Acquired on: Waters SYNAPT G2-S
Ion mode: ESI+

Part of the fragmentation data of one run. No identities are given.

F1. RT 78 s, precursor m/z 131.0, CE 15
131.0 (41), 87.0 (100)

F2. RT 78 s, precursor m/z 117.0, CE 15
90.6 (100), 77.0 (30)

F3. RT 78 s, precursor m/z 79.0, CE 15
64.9 (100)

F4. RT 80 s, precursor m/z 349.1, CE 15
349.3 (18), 314.5 (22), 307.0 (19), 262.0 (18), 261.0 (23), 235.4 (25), 219.0 (100), 212.9 (19), 205.0 (19), 201.0 (23), 195.2 (18), 192.1 (18), 166.7 (20), 164.9 (18), 156.9 (35), 156.9 (18), 152.4 (19), 148.0 (21), 138.9 (100), 137.0 (18), 131.2 (21), 122.9 (31), 122.9 (19), 121.9 (34), 109.1 (24), 84.2 (20), 82.4 (29), 82.0 (17)

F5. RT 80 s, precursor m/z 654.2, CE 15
599.3 (25), 579.8 (18), 558.8 (16), 533.2 (28), 525.1 (12), 504.4 (15), 493.1 (12), 432.3 (15), 429.6 (14), 427.0 (14), 376.8 (17), 373.1 (25), 338.2 (12), 329.4 (14), 319.4 (28), 315.6 (15), 285.1 (11), 255.5 (24), 225.5 (18), 223.0 (15), 178.0 (20), 177.0 (12), 172.2 (23), 166.2 (25), 159.0 (100), 139.4 (18), 136.0 (14), 113.7 (46)

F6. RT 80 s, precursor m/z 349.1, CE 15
349.1 (41), 317.2 (25), 314.1 (20), 261.0 (70), 241.1 (22), 219.0 (100), 209.2 (21), 208.0 (21), 203.0 (29), 201.0 (69), 195.0 (33), 195.0 (31), 193.9 (25), 191.0 (35), 177.0 (35), 164.1 (24), 164.0 (19), 163.0 (27), 163.0 (25), 156.9 (47), 150.1 (19), 149.9 (38), 146.9 (43), 141.0 (48), 138.9 (72), 137.0 (32), 122.9 (96), 79.0 (41)

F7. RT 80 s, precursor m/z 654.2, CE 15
619.7 (26), 594.0 (38), 590.7 (22), 563.6 (30), 503.3 (29), 439.3 (21), 389.6 (25), 385.1 (59), 362.0 (24), 321.5 (36), 314.2 (22), 311.3 (25), 222.1 (52), 177.0 (71), 177.0 (61), 177.0 (28), 161.7 (30), 159.0 (100), 122.0 (35), 117.0 (47), 79.0 (56), 73.6 (16), 64.0 (37)

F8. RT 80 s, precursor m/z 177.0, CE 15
160.3 (20), 159.0 (60), 156.3 (20), 153.5 (24), 151.5 (20), 139.0 (24), 138.3 (23), 135.0 (61), 131.0 (29), 129.0 (59), 117.0 (100), 114.9 (25), 113.8 (20), 105.3 (28), 97.0 (24), 93.8 (31), 93.7 (36), 93.0 (27), 89.8 (24), 79.0 (95), 65.6 (21), 63.6 (22), 63.0 (30), 59.8 (33), 56.4 (22), 53.9 (22), 50.5 (22), 50.5 (32)

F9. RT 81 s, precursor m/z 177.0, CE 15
161.0 (23), 160.0 (54), 159.0 (76), 157.3 (20), 148.4 (33), 143.0 (21), 141.0 (31), 136.6 (49), 135.0 (55), 134.7 (18), 131.0 (81), 130.7 (23), 129.0 (54), 117.0 (61), 112.4 (18), 107.0 (24), 103.8 (23), 103.0 (100), 99.4 (31), 93.0 (23), 87.0 (57), 85.0 (21), 81.0 (22), 79.0 (51), 77.0 (98), 71.0 (33), 63.3 (71), 63.0 (80)

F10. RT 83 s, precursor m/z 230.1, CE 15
199.6 (55), 194.8 (51), 193.1 (82), 181.1 (45), 163.5 (80), 160.4 (47), 157.4 (49), 147.4 (55), 146.1 (56), 145.2 (57), 135.8 (83), 129.0 (56), 119.1 (41), 117.9 (100), 117.0 (87), 116.5 (54), 106.5 (66), 100.5 (58), 99.8 (60), 95.1 (62), 86.4 (67), 83.1 (47), 78.1 (44), 66.9 (57), 58.3 (91), 52.6 (82), 52.1 (52), 50.7 (60)

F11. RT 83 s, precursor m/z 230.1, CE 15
206.3 (33), 200.6 (25), 198.5 (20), 195.6 (38), 192.8 (12), 190.0 (16), 177.0 (12), 161.1 (17), 160.1 (17), 160.0 (12), 159.5 (19), 159.0 (71), 159.0 (21), 158.5 (14), 149.1 (15), 147.9 (13), 144.1 (23), 135.0 (11), 131.0 (11), 129.0 (12), 110.0 (13), 107.0 (23), 85.9 (16), 85.9 (23), 79.0 (58), 70.9 (12), 68.8 (32), 68.4 (100)

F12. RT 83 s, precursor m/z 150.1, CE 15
146.6 (49), 132.5 (45), 131.9 (89), 131.7 (51), 131.0 (34), 127.4 (100), 127.2 (43), 125.9 (35), 124.0 (52), 123.0 (71), 119.3 (50), 118.8 (50), 116.9 (100), 116.3 (44), 116.1 (44), 115.5 (50), 105.9 (76), 99.0 (68), 96.9 (34), 90.2 (62), 88.7 (47), 87.0 (57), 78.6 (59), 64.6 (72), 61.7 (47), 61.1 (44), 59.8 (48), 53.5 (46)

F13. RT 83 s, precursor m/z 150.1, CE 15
146.0 (71), 114.1 (45), 93.8 (60), 88.1 (33), 79.3 (42), 77.0 (64), 72.4 (60), 67.4 (100), 66.4 (33), 55.0 (64)

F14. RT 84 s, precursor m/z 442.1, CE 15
427.0 (28), 421.7 (19), 402.6 (21), 387.3 (19), 357.6 (28), 353.7 (20), 347.7 (28), 346.5 (29), 300.2 (19), 293.4 (26), 288.4 (18), 265.8 (19), 221.5 (19), 214.0 (22), 196.4 (20), 183.5 (20), 180.5 (27), 159.0 (76), 148.0 (20), 140.0 (23), 135.0 (24), 131.6 (22), 113.0 (25), 100.0 (25), 89.9 (22), 78.7 (20), 55.2 (18), 51.7 (100)

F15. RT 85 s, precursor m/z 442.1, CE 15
406.1 (6), 391.0 (11), 235.0 (7), 216.9 (5), 177.0 (22), 160.0 (8), 159.5 (4), 159.3 (20), 159.0 (100), 137.0 (4), 136.0 (13), 135.0 (19), 133.1 (7), 131.0 (9), 122.0 (8), 116.9 (7), 102.0 (7), 79.0 (22), 67.0 (9)

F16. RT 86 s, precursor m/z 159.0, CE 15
156.3 (26), 146.8 (26), 143.2 (34), 142.6 (33), 135.9 (27), 117.0 (54), 113.7 (24), 113.0 (66), 111.0 (34), 107.5 (28), 106.0 (54), 103.0 (100), 101.0 (73), 99.2 (45), 93.9 (32), 87.1 (25), 87.0 (27), 86.4 (26), 79.6 (30), 79.3 (32), 75.1 (33), 71.1 (30), 68.3 (30), 68.2 (27), 66.4 (37), 64.0 (41), 60.1 (25), 53.3 (37)

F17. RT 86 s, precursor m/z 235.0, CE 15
235.0 (92), 226.0 (22), 225.7 (23), 222.3 (27), 214.8 (20), 209.3 (19), 207.1 (27), 203.3 (51), 202.1 (24), 195.0 (31), 179.1 (31), 177.0 (19), 175.0 (20), 166.9 (81), 165.0 (19), 159.0 (100), 156.9 (58), 142.8 (26), 140.9 (30), 139.9 (44), 138.9 (90), 118.0 (26), 114.9 (20), 109.0 (26), 92.5 (19), 87.4 (38), 63.5 (34), 58.9 (20)

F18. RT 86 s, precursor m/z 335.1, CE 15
335.1 (5), 263.0 (6), 262.0 (11), 261.0 (40), 251.0 (6), 221.0 (6), 219.0 (26), 205.0 (6), 201.0 (19), 195.0 (10), 191.0 (14), 183.0 (7), 176.9 (8), 165.0 (10), 164.9 (8), 163.0 (26), 159.0 (21), 158.9 (6), 156.9 (34), 146.9 (5), 141.0 (6), 140.9 (6), 139.9 (6), 138.9 (100), 137.0 (7), 131.0 (7), 122.9 (21), 104.9 (12)

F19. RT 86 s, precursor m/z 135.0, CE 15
107.0 (46), 105.0 (42), 79.0 (100)

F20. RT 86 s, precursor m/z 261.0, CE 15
243.0 (41), 227.1 (18), 220.1 (35), 219.0 (40), 209.0 (23), 181.0 (45), 181.0 (22), 178.0 (44), 177.0 (30), 176.9 (17), 164.9 (36), 163.0 (76), 157.0 (50), 156.9 (35), 154.0 (36), 151.1 (31), 146.9 (16), 140.1 (37), 139.9 (18), 138.9 (100), 134.9 (16), 128.9 (18), 122.9 (53), 120.9 (34), 118.1 (25), 104.9 (15), 94.1 (16), 88.9 (55)

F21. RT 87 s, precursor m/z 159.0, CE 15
159.0 (20), 159.0 (45), 157.0 (28), 146.0 (19), 141.0 (83), 133.1 (49), 131.0 (21), 131.0 (14), 131.0 (32), 130.0 (40), 129.0 (22), 117.0 (50), 116.0 (71), 114.0 (17), 113.0 (27), 105.0 (19), 103.0 (100), 101.0 (23), 99.0 (32), 87.0 (28), 85.0 (48), 79.0 (87), 68.1 (31), 63.0 (16), 59.0 (19)

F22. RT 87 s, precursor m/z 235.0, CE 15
235.1 (11), 209.1 (8), 195.0 (10), 177.0 (9), 166.9 (24), 164.1 (10), 156.9 (8), 138.9 (100), 138.1 (7), 122.9 (17), 109.4 (8), 82.0 (8), 80.0 (9), 79.0 (39)

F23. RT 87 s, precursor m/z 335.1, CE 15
262.0 (9), 261.0 (54), 221.0 (8), 220.0 (11), 219.0 (64), 203.0 (7), 201.0 (27), 195.0 (8), 195.0 (8), 191.0 (25), 179.0 (8), 177.0 (8), 175.0 (9), 165.3 (8), 165.0 (10), 164.9 (15), 163.0 (32), 159.0 (19), 156.9 (35), 141.0 (27), 140.9 (14), 139.9 (20), 138.9 (100), 137.0 (7), 122.9 (54), 104.9 (12), 87.0 (8), 81.1 (14)

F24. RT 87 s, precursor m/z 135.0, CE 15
135.0 (100), 103.2 (97), 79.0 (91)

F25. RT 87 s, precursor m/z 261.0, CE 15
227.1 (54), 220.3 (32), 205.9 (22), 201.0 (18), 191.0 (34), 183.0 (16), 175.0 (17), 165.0 (17), 165.0 (57), 163.0 (19), 163.0 (17), 156.9 (38), 146.9 (17), 140.9 (30), 138.9 (57), 137.0 (33), 135.1 (20), 135.0 (18), 129.0 (25), 122.9 (100), 117.0 (69), 107.1 (17), 104.9 (35), 99.0 (23), 83.7 (20), 79.0 (17), 67.9 (20), 63.4 (14)

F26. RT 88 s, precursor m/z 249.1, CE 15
248.9 (47), 244.1 (38), 243.3 (41), 228.9 (39), 228.2 (40), 224.9 (44), 203.2 (37), 203.0 (41), 198.1 (53), 194.2 (59), 186.6 (41), 168.7 (45), 148.1 (77), 143.5 (41), 141.3 (80), 139.9 (38), 137.9 (37), 129.8 (39), 105.6 (40), 100.7 (55), 90.6 (47), 74.4 (43), 71.7 (100), 68.2 (57), 64.3 (40), 63.8 (73), 61.8 (39), 58.4 (40)

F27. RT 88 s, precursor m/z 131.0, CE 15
128.3 (88), 128.0 (100), 117.0 (96), 93.4 (80), 67.9 (60), 67.7 (71), 59.6 (68)

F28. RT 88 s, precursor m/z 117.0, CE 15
88.5 (100), 79.0 (90)

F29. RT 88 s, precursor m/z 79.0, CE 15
55.4 (100)

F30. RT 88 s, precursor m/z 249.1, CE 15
249.0 (100), 173.9 (44), 173.0 (26), 172.5 (28), 138.9 (34), 115.0 (20), 103.0 (41)

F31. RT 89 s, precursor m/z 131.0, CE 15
113.0 (100)

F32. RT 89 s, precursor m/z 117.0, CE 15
115.3 (100), 106.2 (42)

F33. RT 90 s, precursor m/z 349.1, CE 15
330.1 (20), 316.3 (29), 305.1 (21), 288.5 (21), 262.0 (40), 261.0 (100), 235.2 (20), 219.0 (60), 219.0 (21), 211.0 (26), 201.0 (65), 199.9 (19), 196.1 (23), 191.0 (24), 189.0 (24), 165.0 (28), 165.0 (25), 163.0 (34), 146.9 (52), 142.4 (21), 138.9 (63), 137.0 (28), 122.9 (28), 122.0 (19), 102.9 (19), 79.0 (19), 69.8 (19), 52.6 (21)

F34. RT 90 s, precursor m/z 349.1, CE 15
349.2 (29), 316.9 (17), 266.1 (26), 263.0 (17), 262.0 (22), 261.0 (100), 236.1 (15), 219.0 (93), 202.0 (20), 201.0 (47), 191.0 (50), 175.0 (47), 166.0 (15), 164.9 (50), 164.0 (23), 163.0 (45), 156.9 (33), 149.0 (16), 145.0 (26), 141.0 (34), 140.9 (19), 139.9 (21), 138.9 (61), 138.1 (17), 122.9 (36), 122.9 (16), 104.9 (29), 75.4 (28)

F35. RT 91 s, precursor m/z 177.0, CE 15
163.5 (16), 161.1 (20), 160.0 (19), 159.0 (71), 153.8 (17), 146.3 (30), 141.0 (23), 137.7 (22), 132.1 (19), 120.2 (17), 117.0 (100), 106.9 (19), 106.1 (16), 103.0 (19), 102.6 (19), 97.4 (25), 97.0 (16), 91.4 (42), 89.0 (21), 87.6 (29), 87.3 (17), 79.0 (53), 78.0 (16), 66.9 (16), 63.9 (16), 63.6 (18), 59.1 (28), 58.9 (26)

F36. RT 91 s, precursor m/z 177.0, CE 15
163.9 (16), 159.0 (43), 159.0 (28), 151.1 (30), 139.0 (27), 136.0 (31), 135.0 (68), 131.0 (38), 131.0 (16), 129.0 (24), 117.0 (100), 115.6 (22), 114.0 (16), 111.0 (23), 106.0 (29), 105.0 (36), 103.0 (16), 103.0 (15), 102.0 (19), 101.2 (17), 100.1 (28), 97.4 (20), 91.4 (28), 87.0 (19), 87.0 (17), 81.8 (38), 79.0 (31), 69.0 (18)

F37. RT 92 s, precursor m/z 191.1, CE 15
177.0 (54), 176.5 (84), 174.6 (60), 171.1 (62), 165.4 (56), 144.1 (51), 142.4 (92), 142.2 (61), 134.1 (69), 133.1 (96), 118.0 (60), 117.2 (54), 113.7 (73), 109.2 (100), 108.9 (67), 106.0 (45), 103.4 (45), 102.9 (65), 96.1 (55), 87.2 (81), 77.0 (55), 67.7 (51), 62.9 (81), 62.6 (49), 62.3 (70), 57.9 (48), 56.8 (52), 50.6 (55)

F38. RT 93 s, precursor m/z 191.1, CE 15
186.9 (10), 182.1 (6), 158.0 (12), 150.1 (7), 147.0 (15), 146.5 (16), 139.0 (6), 138.9 (9), 133.5 (9), 133.2 (6), 133.0 (25), 131.0 (10), 118.7 (23), 113.0 (15), 111.0 (7), 109.6 (6), 106.0 (36), 105.0 (9), 104.6 (22), 83.6 (100), 77.0 (45), 68.9 (6), 63.0 (7)

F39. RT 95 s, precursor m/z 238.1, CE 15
238.4 (12), 238.1 (60), 227.9 (17), 194.1 (100), 175.4 (11), 163.8 (12), 162.7 (13), 161.6 (12), 161.4 (22), 160.9 (20), 156.4 (20), 152.3 (13), 152.0 (10), 146.1 (18), 145.0 (17), 140.6 (14), 138.9 (18), 134.9 (11), 132.1 (10), 126.1 (13), 112.5 (11), 104.5 (12), 83.7 (15), 71.7 (13), 66.2 (18), 65.0 (14), 61.7 (16), 50.1 (11)

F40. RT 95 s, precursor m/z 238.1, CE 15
238.1 (67), 238.1 (17), 234.3 (8), 229.1 (6), 218.5 (5), 210.2 (7), 199.1 (4), 196.1 (7), 195.1 (10), 194.1 (100), 193.1 (8), 191.0 (5), 180.0 (6), 179.1 (13), 178.0 (13), 167.4 (5), 166.1 (5), 165.1 (9), 164.0 (10), 153.1 (13), 152.0 (25), 151.0 (5), 138.9 (5), 138.9 (6), 131.1 (5), 131.0 (7), 127.8 (4), 122.9 (5)

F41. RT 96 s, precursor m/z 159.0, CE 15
159.0 (97), 148.0 (38), 147.4 (78), 141.3 (70), 132.0 (45), 131.0 (40), 131.0 (59), 126.8 (39), 119.0 (100), 117.0 (93), 117.0 (68), 115.6 (40), 113.8 (59), 113.0 (93), 112.0 (50), 110.8 (54), 110.3 (49), 101.0 (53), 97.1 (54), 96.9 (36), 90.4 (39), 88.7 (65), 80.4 (63), 74.9 (66), 65.5 (40), 62.1 (35), 56.3 (36), 55.7 (67)

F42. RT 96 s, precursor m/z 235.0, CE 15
235.0 (20), 222.3 (7), 215.4 (6), 215.0 (6), 207.1 (6), 195.0 (5), 194.1 (100), 193.1 (5), 191.1 (6), 182.2 (4), 178.0 (5), 177.3 (4), 167.8 (4), 165.5 (4), 152.1 (4), 152.0 (12), 150.0 (4), 147.0 (5), 146.9 (4), 145.0 (4), 142.5 (4), 140.2 (4), 138.9 (10), 131.8 (4), 110.2 (6), 107.1 (4), 105.7 (4), 100.4 (6)

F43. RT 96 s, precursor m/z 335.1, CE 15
262.0 (7), 261.0 (32), 220.0 (7), 219.0 (50), 203.0 (15), 201.0 (33), 195.0 (13), 191.0 (27), 189.0 (6), 187.0 (5), 181.0 (8), 175.0 (10), 166.9 (7), 165.0 (28), 163.0 (32), 159.0 (27), 157.9 (10), 156.9 (20), 141.0 (12), 140.9 (6), 139.9 (12), 138.9 (100), 122.9 (32), 117.0 (11), 104.9 (9), 79.0 (9), 79.0 (8), 79.0 (10)

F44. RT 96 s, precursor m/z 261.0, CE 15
227.1 (33), 219.0 (48), 201.0 (76), 201.0 (33), 200.1 (35), 195.1 (24), 183.6 (27), 177.0 (25), 166.0 (44), 165.0 (45), 163.0 (41), 163.0 (29), 162.0 (40), 156.9 (39), 148.7 (28), 147.0 (40), 146.9 (29), 146.9 (38), 142.0 (34), 137.0 (27), 133.2 (44), 122.9 (61), 113.0 (27), 110.4 (28), 106.1 (32), 79.0 (55), 79.0 (38), 79.0 (100)

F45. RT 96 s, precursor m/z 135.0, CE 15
132.5 (100), 84.3 (18), 65.0 (17)

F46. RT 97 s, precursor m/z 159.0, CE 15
159.2 (11), 159.0 (100), 147.0 (34), 141.0 (52), 134.6 (18), 133.0 (17), 132.0 (45), 131.0 (93), 129.0 (41), 119.0 (18), 117.0 (15), 115.0 (66), 113.5 (15), 113.1 (20), 113.0 (15), 103.0 (11), 101.0 (15), 99.9 (11), 96.3 (15), 88.0 (37), 87.0 (25), 85.0 (23), 79.0 (30), 71.0 (16), 61.0 (25)

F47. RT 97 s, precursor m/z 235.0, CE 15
235.1 (4), 235.0 (6), 235.0 (11), 220.1 (4), 206.1 (5), 196.1 (11), 194.1 (4), 194.1 (100), 193.1 (8), 179.1 (8), 178.1 (10), 178.0 (6), 176.1 (4), 167.0 (18), 165.1 (5), 165.0 (19), 164.1 (15), 161.8 (7), 159.0 (4), 151.1 (4), 140.8 (4), 139.9 (7), 139.2 (11), 138.9 (47), 131.9 (9), 123.1 (9), 113.9 (6), 103.0 (6)

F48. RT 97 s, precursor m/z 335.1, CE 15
262.0 (15), 261.0 (96), 224.9 (8), 221.0 (9), 220.0 (11), 219.0 (59), 203.0 (22), 201.0 (24), 195.0 (8), 195.0 (12), 193.0 (10), 191.0 (19), 189.0 (14), 183.0 (10), 175.0 (9), 165.0 (47), 163.0 (38), 159.0 (30), 156.9 (41), 141.0 (15), 139.9 (23), 138.9 (100), 131.0 (10), 122.9 (33), 104.9 (8), 81.1 (19), 79.0 (10), 79.0 (13)

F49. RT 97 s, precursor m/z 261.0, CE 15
245.1 (43), 244.1 (35), 236.1 (63), 219.0 (63), 205.0 (32), 201.0 (23), 168.8 (31), 165.9 (40), 165.0 (28), 164.9 (56), 163.0 (60), 149.0 (58), 147.0 (26), 146.9 (37), 139.9 (22), 138.9 (100), 137.0 (24), 137.0 (21), 134.9 (21), 125.1 (27), 124.9 (26), 124.1 (27), 122.9 (78), 107.1 (38), 105.8 (20), 104.9 (53), 97.0 (22), 87.0 (30)

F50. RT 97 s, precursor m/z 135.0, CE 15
127.3 (100)

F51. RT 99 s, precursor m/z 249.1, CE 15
249.2 (93), 249.1 (55), 193.1 (100), 154.8 (83), 80.0 (72)
